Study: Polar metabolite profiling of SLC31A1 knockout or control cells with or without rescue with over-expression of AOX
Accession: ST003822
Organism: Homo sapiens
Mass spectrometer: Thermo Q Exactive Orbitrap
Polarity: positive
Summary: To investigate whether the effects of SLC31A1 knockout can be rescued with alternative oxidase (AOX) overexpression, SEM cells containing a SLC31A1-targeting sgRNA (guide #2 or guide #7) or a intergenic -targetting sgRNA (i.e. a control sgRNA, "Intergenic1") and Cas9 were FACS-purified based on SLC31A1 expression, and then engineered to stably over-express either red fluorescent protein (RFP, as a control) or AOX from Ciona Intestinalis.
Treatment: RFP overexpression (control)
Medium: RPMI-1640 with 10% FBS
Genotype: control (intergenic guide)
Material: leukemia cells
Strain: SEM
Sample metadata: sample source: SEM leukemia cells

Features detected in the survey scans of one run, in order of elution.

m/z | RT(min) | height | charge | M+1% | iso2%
722.592 | 2.10 | 6.1e4 | - | - | -
377.165 | 2.10 | 5.9e4 | - | - | -
181.159 | 2.10 | 5.8e4 | - | - | -
356.013 | 2.15 | 1.2e5 | - | - | -
250.063 | 2.15 | 1.2e5 | - | - | -
274.274 | 2.15 | 9.9e4 | - | - | -
451.062 | 2.15 | 9.1e4 | - | - | -
183.102 | 2.15 | 6.7e4 | - | - | -
310.230 | 2.15 | 5.5e4 | - | - | -
798.534 | 2.15 | 5.1e4 | - | - | -
212.164 | 2.18 | 3.3e5 | - | - | -
357.087 | 2.18 | 2.2e5 | - | - | -
214.180 | 2.18 | 2.1e5 | - | - | -
230.175 | 2.18 | 1.5e5 | - | - | -
177.074 | 2.18 | 1.2e5 | - | - | -
516.008 | 2.18 | 1.0e5 | - | - | -
241.170 | 2.18 | 9.3e4 | - | - | -
817.644 | 2.18 | 9.2e4 | - | - | -
373.061 | 2.18 | 6.5e4 | - | - | -
229.199 | 2.20 | 2.7e5 | - | - | -
393.158 | 2.20 | 1.9e5 | - | - | -
352.131 | 2.20 | 1.4e5 | - | - | -
216.196 | 2.20 | 1.3e5 | - | - | -
302.243 | 2.20 | 1.1e5 | - | - | -
227.164 | 2.20 | 5.1e4 | - | - | -
181.122 | 2.20 | 4.9e4 | - | - | -
309.126 | 2.23 | 2.2e5 | - | - | -
198.185 | 2.23 | 1.9e5 | - | - | -
237.169 | 2.23 | 1.8e5 | - | - | -
427.094 | 2.23 | 1.4e5 | - | - | -
236.047 | 2.23 | 1.1e5 | - | - | -
180.175 | 2.23 | 1.1e5 | - | - | -
166.050 | 2.23 | 1.0e5 | - | - | -
313.967 | 2.23 | 6.9e4 | - | - | -
258.170 | 2.23 | 5.3e4 | - | - | -
223.117 | 2.23 | 5.0e4 | - | - | -
157.170 | 2.23 | 4.9e4 | - | - | -
243.206 | 2.23 | 4.2e4 | - | - | -
254.160 | 2.23 | 3.7e4 | - | - | -
445.051 | 2.25 | 3.2e5 | 1 | 24 | -
180.102 | 2.25 | 1.4e5 | - | - | -
842.653 | 2.25 | 1.3e5 | - | - | -
208.170 | 2.25 | 8.9e4 | - | - | -
136.112 | 2.25 | 6.2e4 | - | - | -
380.035 | 2.28 | 1.0e5 | - | - | -
517.121 | 2.28 | 8.3e4 | - | - | -
144.138 | 2.28 | 8.3e4 | - | - | -
216.159 | 2.28 | 8.1e4 | - | - | -
787.659 | 2.28 | 7.9e4 | - | - | -
241.154 | 2.28 | 6.5e4 | - | - | -
270.170 | 2.28 | 5.8e4 | - | - | -
302.196 | 2.28 | 5.2e4 | - | - | -
164.074 | 2.28 | 4.3e4 | - | - | -
528.180 | 2.30 | 1.2e5 | - | - | -
367.004 | 2.30 | 8.2e4 | - | - | -
223.154 | 2.30 | 7.8e4 | - | - | -
210.170 | 2.30 | 6.9e4 | - | - | -
209.138 | 2.30 | 6.2e4 | - | - | -
421.016 | 2.30 | 5.8e4 | - | - | -
242.175 | 2.30 | 5.6e4 | - | - | -
152.107 | 2.30 | 5.5e4 | - | - | -
353.115 | 2.30 | 5.5e4 | - | - | -
193.143 | 2.33 | 2.2e5 | - | - | -
815.687 | 2.33 | 1.1e5 | - | - | -
404.074 | 2.33 | 9.1e4 | - | - | -
818.635 | 2.33 | 9.0e4 | - | - | -
249.134 | 2.33 | 7.1e4 | - | - | -
184.170 | 2.33 | 4.7e4 | - | - | -
150.027 | 2.33 | 4.5e4 | - | - | -
892.670 | 2.33 | 4.1e4 | - | - | -
300.201 | 2.35 | 2.1e5 | - | - | -
365.007 | 2.35 | 1.2e5 | - | - | -
355.171 | 2.35 | 8.3e4 | - | - | -
870.686 | 2.35 | 7.3e4 | - | - | -
160.133 | 2.35 | 6.2e4 | - | - | -
484.035 | 2.35 | 4.2e4 | - | - | -
202.086 | 2.35 | 3.8e4 | - | - | -
400.242 | 2.38 | 1.1e5 | - | - | -
222.032 | 2.40 | 3.5e5 | - | - | -
224.029 | 2.40 | 1.1e5 | - | - | -
219.057 | 2.40 | 5.7e4 | - | - | -
156.081 | 2.40 | 5.3e4 | - | - | -
156.102 | 2.40 | 5.2e4 | - | - | -
137.060 | 2.40 | 4.3e4 | - | - | -
219.113 | 2.40 | 3.9e4 | - | - | -
283.175 | 2.43 | 1.6e5 | - | - | -
196.097 | 2.43 | 1.3e5 | - | - | -
250.118 | 2.43 | 1.0e5 | - | - | -
310.248 | 2.43 | 5.3e4 | - | - | -
160.076 | 2.43 | 4.8e4 | - | - | -
153.102 | 2.43 | 3.9e4 | - | - | -
256.175 | 2.45 | 3.3e5 | - | - | -
325.102 | 2.45 | 2.7e5 | - | - | -
208.016 | 2.45 | 2.0e5 | - | - | -
198.149 | 2.45 | 1.5e5 | - | - | -
439.026 | 2.45 | 1.0e5 | - | - | -
129.102 | 2.45 | 9.3e4 | - | - | -
437.045 | 2.45 | 9.3e4 | - | - | -
177.066 | 2.45 | 6.1e4 | - | - | -
136.076 | 2.45 | 6.1e4 | - | - | -
394.068 | 2.45 | 5.4e4 | - | - | -
198.113 | 2.45 | 5.4e4 | - | - | -
220.072 | 2.45 | 5.2e4 | - | - | -
216.123 | 2.48 | 1.4e5 | - | - | -
174.149 | 2.48 | 1.3e5 | - | - | -
461.009 | 2.48 | 1.1e5 | - | - | -
568.990 | 2.48 | 1.1e5 | - | - | -
761.985 | 2.48 | 8.2e4 | - | - | -
210.013 | 2.48 | 6.3e4 | - | - | -
343.038 | 2.48 | 5.9e4 | - | - | -
241.082 | 2.48 | 5.7e4 | - | - | -
398.046 | 2.48 | 5.6e4 | - | - | -
361.050 | 2.48 | 5.3e4 | - | - | -
370.044 | 2.48 | 5.2e4 | - | - | -
123.040 | 2.48 | 4.8e4 | - | - | -
283.030 | 2.50 | 2.3e5 | - | - | -
294.054 | 2.50 | 1.0e5 | - | - | -
156.138 | 2.50 | 8.2e4 | - | - | -
341.169 | 2.50 | 6.5e4 | - | - | -
215.139 | 2.50 | 4.4e4 | - | - | -
200.128 | 2.50 | 4.2e4 | - | - | -
222.076 | 2.50 | 4.1e4 | - | - | -
209.092 | 2.50 | 3.8e4 | - | - | -
414.005 | 2.50 | 3.6e4 | - | - | -
212.149 | 2.53 | 3.7e5 | - | - | -
177.112 | 2.53 | 1.2e5 | - | - | -
199.097 | 2.53 | 8.9e4 | - | - | -
184.133 | 2.53 | 5.6e4 | - | - | -
425.073 | 2.53 | 5.3e4 | - | - | -
368.069 | 2.53 | 4.7e4 | - | - | -
489.089 | 2.53 | 4.7e4 | - | - | -
228.232 | 2.53 | 4.3e4 | - | - | -
268.960 | 2.55 | 1.2e5 | - | - | -
211.045 | 2.55 | 1.2e5 | - | - | -
347.079 | 2.55 | 9.5e4 | - | - | -
174.112 | 2.55 | 5.4e4 | - | - | -
119.060 | 2.55 | 4.6e4 | - | - | -
351.081 | 2.58 | 2.2e5 | - | - | -
279.097 | 2.58 | 2.0e5 | 1 | 26 | -
130.086 | 2.58 | 1.8e5 | - | - | -
133.086 | 2.58 | 1.7e5 | - | - | -
332.330 | 2.58 | 1.3e5 | - | - | -
89.060 | 2.58 | 1.2e5 | - | - | -
234.077 | 2.58 | 9.5e4 | - | - | -
167.074 | 2.58 | 8.4e4 | - | - | -
462.966 | 2.58 | 8.3e4 | - | - | -
124.076 | 2.58 | 6.8e4 | - | - | -
376.058 | 2.58 | 5.3e4 | - | - | -
135.055 | 2.58 | 4.3e4 | - | - | -
214.107 | 2.60 | 1.5e5 | - | - | -
136.063 | 2.60 | 1.4e5 | - | - | -
168.079 | 2.60 | 9.3e4 | - | - | -
388.056 | 2.60 | 8.8e4 | - | - | -
197.045 | 2.60 | 7.7e4 | - | - | -
183.113 | 2.60 | 4.9e4 | - | - | -
203.062 | 2.60 | 4.5e4 | - | - | -
145.986 | 2.60 | 4.0e4 | - | - | -
212.055 | 2.63 | 1.2e5 | - | - | -
167.076 | 2.63 | 8.7e4 | - | - | -
167.089 | 2.63 | 8.1e4 | - | - | -
142.086 | 2.63 | 6.0e4 | - | - | -
181.026 | 2.63 | 5.2e4 | - | - | -
227.066 | 2.63 | 5.0e4 | - | - | -
169.126 | 2.63 | 4.3e4 | - | - | -
235.913 | 2.63 | 4.3e4 | - | - | -
222.052 | 2.63 | 3.5e4 | - | - | -
146.980 | 2.66 | 3.2e5 | - | - | -
228.087 | 2.66 | 7.6e4 | - | - | -
188.055 | 2.66 | 5.4e4 | - | - | -
139.095 | 2.66 | 5.4e4 | - | - | -
103.955 | 2.66 | 5.0e4 | - | - | -
79.029 | 2.66 | 4.2e4 | - | - | -
150.074 | 2.68 | 1.7e5 | - | - | -
172.097 | 2.68 | 8.4e4 | - | - | -
157.170 | 2.68 | 7.6e4 | - | - | -
233.915 | 2.68 | 5.4e4 | - | - | -
840.564 | 2.68 | 4.0e4 | - | - | -
740.518 | 2.68 | 3.8e4 | - | - | -
100.076 | 2.71 | 8.5e4 | - | - | -
341.042 | 2.71 | 4.1e4 | - | - | -
242.175 | 2.71 | 4.1e4 | - | - | -
403.304 | 2.71 | 3.4e4 | - | - | -
169.097 | 2.73 | 3.2e5 | - | - | -
870.988 | 2.73 | 9.1e4 | - | - | -
128.051 | 2.73 | 7.8e4 | - | - | -
355.063 | 2.73 | 6.7e4 | - | - | -
169.134 | 2.73 | 6.4e4 | - | - | -
798.592 | 2.73 | 5.3e4 | - | - | -
90.091 | 2.73 | 4.8e4 | - | - | -
476.003 | 2.73 | 4.7e4 | - | - | -
446.992 | 2.76 | 1.8e5 | - | - | -
170.045 | 2.76 | 1.1e5 | - | - | -
475.073 | 2.76 | 9.8e4 | - | - | -
283.092 | 2.76 | 6.8e4 | - | - | -
229.071 | 2.76 | 5.0e4 | - | - | -
314.180 | 2.76 | 4.1e4 | - | - | -
537.020 | 2.76 | 3.6e4 | - | - | -
322.294 | 2.76 | 3.6e4 | - | - | -
124.063 | 2.78 | 2.0e5 | - | - | -
134.081 | 2.78 | 1.5e5 | - | - | -
